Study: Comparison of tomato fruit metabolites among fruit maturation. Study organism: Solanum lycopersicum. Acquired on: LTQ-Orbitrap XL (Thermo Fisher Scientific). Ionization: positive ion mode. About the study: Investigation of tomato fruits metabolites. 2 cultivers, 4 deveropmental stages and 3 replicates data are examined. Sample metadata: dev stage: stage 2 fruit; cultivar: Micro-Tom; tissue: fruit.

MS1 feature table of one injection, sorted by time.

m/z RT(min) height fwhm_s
144.982 92.68 1.9e5 109
311.001 92.71 8.4e4 1085
311.995 93.04 2.1e5 1347
144.982 93.04 1.9e5 35
235.177 93.26 4.1e4 24
235.176 95.41 4.3e4 12
235.185 95.53 4.0e4 39
144.982 95.92 1.7e5 171
235.184 96.08 6.3e4 8
235.176 96.08 4.8e4 11
235.186 96.37 4.1e4 31
235.175 96.40 4.0e4 25
235.184 96.53 4.9e4 29
235.177 97.14 4.6e4 10
1123.678 97.72 3.2e5 737
144.982 97.82 2.1e5 91
1139.652 97.82 1.2e5 1236
139.988 97.82 5.5e4 160
111.020 97.85 1.9e5 7
184.985 97.85 1.1e5 7
112.018 97.85 7.3e4 7
1081.610 97.85 4.4e4 12
141.958 97.88 2.6e5 6
223.988 97.88 2.5e5 19
494.812 97.88 1.7e5 6
125.986 97.88 1.7e5 5
113.964 97.88 1.1e5 8
302.898 97.88 7.9e4 8
343.924 97.88 5.8e4 6
143.959 97.90 2.9e5 7
207.018 97.90 2.2e5 6
291.890 97.90 2.1e5 5
111.522 97.90 1.8e5 6
100.510 97.90 1.8e5 6
293.885 97.90 1.6e5 6
291.885 97.90 1.4e5 6
156.991 97.90 1.4e5 9
115.964 97.90 1.4e5 9
113.017 97.90 1.4e5 6
286.892 97.90 1.3e5 4
145.954 97.90 1.3e5 6
140.962 97.90 1.2e5 6
181.988 97.90 1.2e5 7
125.972 97.90 1.2e5 6
143.981 97.90 1.2e5 6
124.964 97.90 1.1e5 6
354.932 97.90 1.1e5 7
185.989 97.90 1.1e5 6
102.034 97.90 1.0e5 6
178.991 97.90 9.9e4 16
188.979 97.90 9.6e4 6
330.916 97.90 9.1e4 4
579.311 97.90 8.8e4 9
100.957 97.90 8.0e4 6
209.013 97.90 7.8e4 6
167.986 97.90 7.7e4 6
112.520 97.90 7.6e4 4
313.905 97.90 6.7e4 9
138.980 97.90 5.5e4 6
137.964 97.90 5.5e4 14
158.986 97.90 5.5e4 9
117.960 97.90 4.9e4 9
127.968 97.90 4.9e4 6
182.022 97.90 4.4e4 4
142.984 97.90 3.9e4 6
181.014 97.90 3.9e4 6
126.960 97.90 3.9e4 4
226.012 97.90 3.8e4 4
271.916 97.93 1.9e5 6
251.939 97.93 1.5e5 9
158.003 97.93 1.5e5 4
328.915 97.93 7.5e4 9
253.935 97.93 6.2e4 9
285.893 97.93 5.9e4 9
205.017 97.93 5.3e4 10
559.253 97.93 5.0e4 34
230.890 97.93 4.0e4 6
110.020 97.95 3.2e5 50
122.964 97.95 1.9e5 50
195.993 97.95 1.2e5 20
154.967 97.95 7.6e4 24
110.008 97.95 5.3e4 9
201.976 97.95 5.2e4 12
233.967 97.95 4.6e4 31
165.983 97.95 4.6e4 12
540.612 97.97 1.0e5 40
300.897 97.97 6.7e4 12
251.935 97.97 4.7e4 29
183.986 97.97 4.4e4 42
111.968 97.97 3.7e4 58
172.956 98.00 2.3e5 19
249.939 98.00 2.1e5 67
578.311 98.00 8.5e4 29
128.951 98.00 8.1e4 41
545.944 98.00 5.5e4 33
173.030 98.03 2.4e5 65
199.975 98.03 7.6e4 10
174.953 98.03 6.2e4 20
534.937 98.03 4.6e4 29
140.951 98.03 3.9e4 19
169.977 98.06 1.0e5 34
419.191 98.06 7.0e4 55
235.176 98.06 6.7e4 8
275.938 98.06 6.3e4 64
147.971 98.06 5.6e4 29
235.184 98.06 5.5e4 66
152.995 98.06 4.1e4 40
540.947 98.08 8.4e4 33
199.029 98.11 1.4e5 71
558.585 98.11 9.8e4 67
546.278 98.14 4.4e4 43
247.943 98.17 1.5e5 94
192.061 98.17 1.4e5 71
419.442 98.17 6.0e4 35
605.249 98.17 5.8e4 35
150.014 98.19 1.7e5 80
145.035 98.19 1.2e5 68
104.009 98.22 4.5e4 55
122.019 98.31 5.6e4 60
176.013 98.60 5.1e4 100
258.886 98.69 4.4e4 100
102.091 98.72 2.5e5 40
185.985 98.72 5.9e4 65
195.088 98.93 1.5e5 51
102.091 98.96 3.1e5 14
